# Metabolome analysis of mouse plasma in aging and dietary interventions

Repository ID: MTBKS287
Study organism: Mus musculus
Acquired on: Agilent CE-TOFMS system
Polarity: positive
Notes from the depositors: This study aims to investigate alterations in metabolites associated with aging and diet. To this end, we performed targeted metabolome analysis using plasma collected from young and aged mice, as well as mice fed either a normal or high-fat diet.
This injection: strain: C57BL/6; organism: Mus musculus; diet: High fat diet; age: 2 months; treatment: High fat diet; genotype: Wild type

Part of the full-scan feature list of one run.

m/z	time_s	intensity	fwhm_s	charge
68.020	1523	3.9e3	5	-
68.075	1523	2.6e3	8	-
83.149	1524	2.6e3	21	-
153.031	1524	6.9e3	14	-
151.095	1524	4.2e3	28	-
297.239	1524	3.3e3	4	-
66.568	1525	5.0e3	8	-
93.050	1525	3.1e3	19	-
182.038	1527	2.7e3	5	-
66.005	1528	8.5e3	5	-
93.049	1528	2.8e3	4	-
65.902	1529	1.0e4	7	-
68.023	1529	4.1e3	11	-
65.921	1530	9.8e3	9	-
66.493	1533	5.3e3	5	-
66.230	1534	8.7e3	5	-
487.366	1534	3.1e3	9	-
116.996	1534	5.6e3	15	-
66.870	1534	3.4e3	7	-
162.991	1536	5.2e3	13	-
84.962	1536	3.6e3	73	-
297.239	1536	2.6e3	7	-
66.343	1536	6.4e3	5	-
135.022	1537	2.8e3	6	-
87.081	1537	2.6e3	49	-
65.874	1538	1.0e4	5	-
66.390	1540	6.1e3	7	-
66.884	1540	3.5e3	8	-
66.493	1541	5.1e3	6	-
66.592	1541	4.6e3	6	-
66.813	1541	3.7e3	5	-
183.211	1541	2.7e3	266	-
55.037	1542	1.1e4	12	-
65.958	1545	9.0e3	3	-
311.254	1545	5.2e3	122	-
67.190	1545	3.3e3	5	-
93.048	1546	2.8e3	11	-
153.030	1546	6.5e3	19	-
66.408	1548	6.2e3	10	-
68.023	1548	4.2e3	4	-
297.239	1548	2.8e3	9	-
182.038	1550	2.7e3	17	-
66.300	1552	7.0e3	4	-
93.049	1552	2.7e3	8	-
64.984	1552	2.7e3	4	-
135.027	1553	3.2e3	29	-
83.149	1553	2.6e3	19	-
66.436	1554	5.8e3	9	-
116.996	1554	5.7e3	27	-
182.033	1554	3.2e3	29	-
93.052	1554	3.2e3	37	-
66.160	1555	1.3e4	10	-
425.219	1556	6.9e3	59	-
65.977	1557	9.7e3	5	-
55.037	1558	1.1e4	17	-
66.427	1558	5.6e3	5	-
67.181	1558	3.3e3	3	-
67.276	1558	2.7e3	4	-
162.990	1560	4.8e3	29	-
66.634	1560	4.5e3	7	-
66.775	1560	3.8e3	6	-
153.030	1561	6.4e3	12	-
66.757	1565	3.9e3	5	-
66.300	1566	7.0e3	6	-
116.991	1566	5.5e3	6	-
67.280	1566	2.7e3	7	-
87.079	1567	3.0e3	39	-
66.160	1568	1.3e4	12	-
67.256	1568	2.8e3	4	-
66.785	1569	3.7e3	3	-
67.021	1569	3.4e3	3	-
68.023	1570	4.2e3	6	-
107.073	1571	3.6e3	22	-
66.841	1571	3.6e3	7	-
67.209	1571	3.0e3	5	-
67.441	1571	2.7e3	9	-
68.020	1572	4.2e3	7	-
68.075	1572	2.6e3	5	-
66.498	1574	5.2e3	7	-
64.020	1574	3.3e3	5	-
66.024	1574	8.6e3	5	-
64.018	1574	3.8e3	163	-
66.305	1576	7.1e3	3	-
66.568	1576	4.8e3	5	-
425.213	1577	7.2e3	12	-
151.095	1577	4.3e3	55	-
93.049	1577	2.8e3	9	-
66.446	1578	5.6e3	5	-
68.014	1579	3.8e3	7	-
67.285	1580	2.8e3	9	-
64.980	1580	2.8e3	9	-
67.238	1581	2.9e3	5	-
67.342	1582	2.6e3	6	-
297.245	1582	2.6e3	9	-
162.991	1582	4.2e3	10	-
93.052	1584	3.1e3	5	-
134.997	1585	6.0e3	253	-
84.962	1585	3.3e3	23	-
66.253	1586	8.1e3	5	-
68.018	1588	3.8e3	8	-
68.022	1588	4.0e3	9	-
385.291	1588	2.7e3	49	-
425.220	1590	6.6e3	5	-
83.149	1590	2.6e3	5	-
425.213	1591	6.3e3	13	-
66.408	1592	5.9e3	5	-
67.030	1593	3.1e3	9	-
162.990	1596	4.4e3	11	-
66.681	1596	4.3e3	7	-
84.963	1596	3.2e3	5	-
135.027	1596	2.9e3	28	-
153.035	1597	5.6e3	7	-
93.052	1597	2.7e3	20	-
66.888	1598	3.6e3	3	-
162.995	1599	3.9e3	4	-
67.026	1599	3.3e3	5	-
66.997	1599	3.2e3	7	-
66.324	1600	6.6e3	7	-
151.088	1600	3.9e3	5	-
68.072	1600	2.6e3	6	-
66.230	1602	8.2e3	12	-
55.037	1602	1.1e4	17	-
66.460	1602	5.6e3	7	-
107.072	1602	3.6e3	32	-
377.329	1602	3.3e3	320	-
97.202	1602	2.9e3	11	-
68.020	1604	4.1e3	16	-
67.318	1604	2.6e3	7	-
68.998	1605	6.0e3	208	-
66.865	1605	3.6e3	5	-
151.095	1606	4.5e3	21	-
153.031	1606	6.6e3	45	-
97.171	1606	5.2e3	54	-
69.056	1608	8.1e3	475	-
64.984	1608	3.0e3	6	-
66.531	1609	5.1e3	5	-
66.851	1609	3.5e3	5	-
267.235	1609	2.6e3	17	-
297.239	1610	3.1e3	11	-
66.390	1611	6.1e3	6	-
64.018	1611	3.7e3	37	-
135.023	1611	2.8e3	3	-
65.968	1612	9.3e3	5	-
66.559	1612	4.8e3	4	-
83.149	1612	2.7e3	27	-
97.202	1613	2.6e3	10	-
153.035	1614	6.0e3	3	-
68.015	1614	3.7e3	5	-
66.343	1614	6.4e3	9	-
66.775	1614	3.9e3	7	-
135.027	1614	2.8e3	5	-
68.067	1616	2.7e3	7	-
66.230	1616	8.3e3	9	-
162.990	1618	4.4e3	13	-
153.031	1621	6.9e3	20	-
68.021	1621	3.9e3	8	-
297.245	1621	2.6e3	13	-
67.025	1622	3.3e3	7	-
182.033	1622	3.3e3	63	-
66.945	1622	3.2e3	5	-
425.213	1623	6.8e3	21	-
67.261	1626	2.7e3	4	-
66.230	1628	8.3e3	9	-
135.023	1628	3.1e3	9	-
66.277	1628	7.1e3	7	-
66.634	1628	4.4e3	8	-
151.095	1628	3.8e3	7	-
66.780	1628	3.8e3	6	-
93.052	1628	3.0e3	19	-
66.206	1629	9.0e3	5	-
66.841	1630	3.6e3	7	-
182.038	1630	3.0e3	11	-
64.980	1630	2.8e3	11	-
457.353	1630	2.7e3	15	-
67.351	1630	2.7e3	6	-
55.037	1630	1.0e4	3	-
425.220	1632	6.9e3	5	-
66.804	1633	3.7e3	5	-
297.239	1633	2.9e3	28	-
107.069	1634	3.8e3	5	-
165.063	1635	5.2e3	215	-
93.092	1635	5.2e3	1677	-
162.991	1635	5.0e3	30	-
67.016	1635	3.3e3	7	-
66.160	1636	1.3e4	5	-
116.991	1636	7.0e3	7	-
135.002	1636	6.2e3	3	-
67.276	1636	2.8e3	5	-
66.851	1637	3.7e3	6	-
66.230	1638	8.2e3	5	-
69.000	1638	5.4e3	4	-
135.023	1639	2.9e3	6	-
65.991	1640	8.9e3	4	-
93.052	1641	2.9e3	18	-
64.017	1643	3.8e3	47	-
66.160	1646	1.3e4	6	-
65.958	1646	9.2e3	5	-
67.200	1646	3.0e3	5	-
67.025	1648	3.1e3	4	-
65.865	1650	1.1e4	5	-
68.997	1650	5.8e3	83	-
457.346	1651	2.8e3	6	-
66.474	1652	5.3e3	5	-
107.072	1652	3.7e3	19	-
135.027	1654	2.8e3	9	-
153.031	1655	6.9e3	49	-
311.260	1656	4.4e3	6	-
151.095	1656	4.4e3	65	-
93.049	1656	3.1e3	20	-
425.213	1656	6.5e3	9	-
162.995	1656	4.2e3	10	-
66.540	1657	5.0e3	5	-
66.160	1658	1.3e4	13	-
66.573	1658	4.7e3	6	-
97.171	1658	4.1e3	9	-
67.247	1658	2.8e3	5	-
297.245	1658	2.8e3	23	-
66.371	1659	6.1e3	7	-
67.228	1659	3.1e3	7	-
93.052	1660	2.8e3	39	-
66.761	1661	4.1e3	6	-
182.033	1662	3.4e3	95	-
66.235	1663	7.8e3	3	-
311.254	1663	4.6e3	9	-
67.238	1663	2.8e3	4	-
66.024	1664	8.9e3	14	-
66.936	1665	3.3e3	8	-
162.991	1666	4.9e3	12	-
55.037	1666	1.0e4	4	-
116.986	1667	4.9e3	5	-
66.841	1667	3.5e3	7	-
87.080	1667	2.7e3	71	-
311.261	1668	4.4e3	7	-
68.020	1668	4.2e3	11	-
67.026	1671	3.2e3	7	-
66.230	1672	8.0e3	5	-
66.352	1672	6.7e3	5	-
66.160	1674	1.3e4	5	-
425.220	1674	7.0e3	42	-
68.017	1675	3.5e3	7	-
66.309	1676	7.0e3	3	-
66.832	1676	3.7e3	7	-
68.022	1677	4.0e3	9	-
162.995	1677	3.9e3	4	-
107.069	1677	3.8e3	9	-
385.291	1678	2.8e3	83	-
158.089	1679	3.3e3	816	-
64.020	1680	3.3e3	9	-
66.954	1680	3.2e3	8	-
66.568	1681	4.7e3	5	-
66.029	1682	9.0e3	13	-
66.253	1682	7.8e3	13	-
107.072	1684	4.0e3	16	-
55.037	1684	1.0e4	7	-
66.823	1685	3.7e3	4	-
297.239	1686	2.9e3	11	1
65.925	1687	9.8e3	5	-
67.162	1687	3.4e3	5	-
69.056	1688	9.1e3	625	-
116.996	1688	5.0e3	6	-
97.209	1688	4.3e3	7	-
83.149	1688	2.9e3	22	-
64.018	1690	4.0e3	24	-
64.980	1690	2.6e3	5	-
107.069	1692	4.2e3	10	-
162.995	1693	3.7e3	7	-
425.213	1694	6.7e3	4	-
68.075	1694	2.7e3	11	-
66.024	1695	9.0e3	5	-
66.907	1696	3.4e3	7	-
65.968	1698	9.1e3	5	-
65.921	1699	1.0e4	5	-
93.049	1700	3.0e3	13	-
425.220	1702	6.9e3	13	-
66.352	1702	6.3e3	4	-
425.213	1702	6.8e3	4	-
66.879	1702	3.5e3	5	-
68.020	1703	4.3e3	17	-
66.024	1704	8.8e3	18	-
87.080	1706	2.6e3	13	-
66.211	1706	8.7e3	5	-
107.073	1706	3.9e3	25	-
66.950	1707	3.3e3	11	-
97.216	1707	2.6e3	7	-
84.962	1708	3.1e3	111	-
162.991	1708	5.6e3	100	-
68.071	1709	2.7e3	11	-
67.271	1709	2.7e3	6	-
64.016	1710	3.8e3	43	-
93.052	1710	2.8e3	52	-
425.213	1710	6.8e3	14	-
107.069	1713	3.9e3	11	-
125.039	1713	3.1e3	951	-
297.246	1713	2.6e3	9	-
84.959	1716	2.6e3	7	-
135.027	1716	3.0e3	17	-
93.049	1718	2.9e3	5	-
107.073	1719	4.2e3	7	-
83.149	1722	2.8e3	23	-
311.254	1722	5.2e3	379	-
68.017	1722	3.9e3	4	-
134.997	1723	6.2e3	106	-
66.870	1723	3.5e3	5	-
66.842	1724	3.5e3	5	-
297.245	1724	2.7e3	7	-
425.220	1724	6.4e3	7	-
65.818	1726	1.2e4	7	-
66.160	1726	1.3e4	10	-
69.000	1726	4.9e3	5	-
66.541	1727	5.2e3	5	-
66.789	1727	3.9e3	7	-
87.080	1728	2.8e3	29	-
66.404	1729	5.9e3	7	-
67.209	1730	3.0e3	7	-
385.291	1730	2.6e3	10	-
67.238	1731	3.0e3	12	-
84.962	1732	3.0e3	42	-
66.024	1733	8.8e3	6	-
55.037	1734	1.0e4	8	-
66.822	1734	3.8e3	8	-
107.073	1735	3.4e3	7	-
297.239	1736	2.8e3	16	-
64.019	1736	3.7e3	5	-
64.980	1736	2.6e3	5	-
65.911	1737	1.0e4	6	-
67.162	1738	3.5e3	7	-
425.220	1740	6.9e3	35	-
97.203	1740	2.6e3	3	-
66.422	1742	5.7e3	5	-
182.033	1742	3.1e3	15	-
67.323	1742	2.6e3	5	-
64.019	1744	3.2e3	6	-
83.149	1744	2.6e3	6	-
55.037	1746	1.1e4	7	-
66.521	1746	5.1e3	7	-
457.346	1746	2.7e3	10	-
97.211	1747	2.6e3	3	-
65.864	1750	1.1e4	8	-
182.038	1752	2.9e3	6	-
153.031	1754	6.7e3	69	-
83.149	1754	2.7e3	14	-
116.996	1754	5.4e3	15	-
135.023	1754	3.3e3	6	-
65.958	1755	9.3e3	7	-
66.719	1755	4.1e3	5	-
107.073	1755	3.5e3	20	-
182.033	1755	3.1e3	26	-
66.028	1756	9.1e3	6	-
66.230	1758	8.1e3	8	-
66.587	1758	4.6e3	5	-
425.213	1760	6.3e3	6	-
107.069	1761	3.8e3	5	-
55.037	1762	1.1e4	22	-
153.034	1762	6.0e3	5	-
66.446	1762	5.8e3	4	-
297.245	1762	2.9e3	15	-
182.038	1764	2.9e3	7	-
66.181	1764	1.3e4	5	-
107.073	1765	3.5e3	5	-
151.095	1766	4.3e3	127	-
67.342	1766	2.6e3	5	-
68.020	1767	3.9e3	13	-
66.300	1768	7.1e3	5	-
66.493	1770	5.2e3	5	-
116.991	1772	5.4e3	7	-
93.051	1772	3.2e3	21	-
107.072	1773	4.5e3	42	-
153.030	1774	6.6e3	17	-
64.017	1775	3.8e3	43	-
66.898	1775	3.5e3	4	-
68.018	1776	4.3e3	11	-
385.291	1776	2.7e3	58	-
66.427	1779	5.7e3	7	-
162.995	1780	3.6e3	6	-
66.794	1780	4.0e3	8	-
67.026	1780	3.2e3	7	-
425.219	1781	7.0e3	12	-
51.106	1781	2.6e3	51	-
135.027	1782	2.9e3	9	-
84.077	1783	2.6e3	81	-
93.049	1784	2.7e3	9	-
369.301	1786	5.0e3	393	-
67.181	1786	3.5e3	9	-
64.984	1786	2.6e3	4	-
66.024	1786	8.8e3	5	-
66.540	1788	5.1e3	5	-
129.034	1788	2.9e3	167	-
66.277	1788	7.4e3	9	-
68.019	1788	4.3e3	21	-
165.063	1790	5.3e3	101	-
162.991	1790	4.8e3	19	-
135.027	1790	3.5e3	9	-
66.700	1790	4.0e3	5	-
66.870	1790	3.4e3	7	-
97.211	1790	2.6e3	10	-
67.190	1792	3.1e3	5	-
297.239	1793	2.9e3	31	-
87.080	1794	2.8e3	67	-
93.049	1794	3.0e3	9	-
67.285	1795	2.8e3	5	-
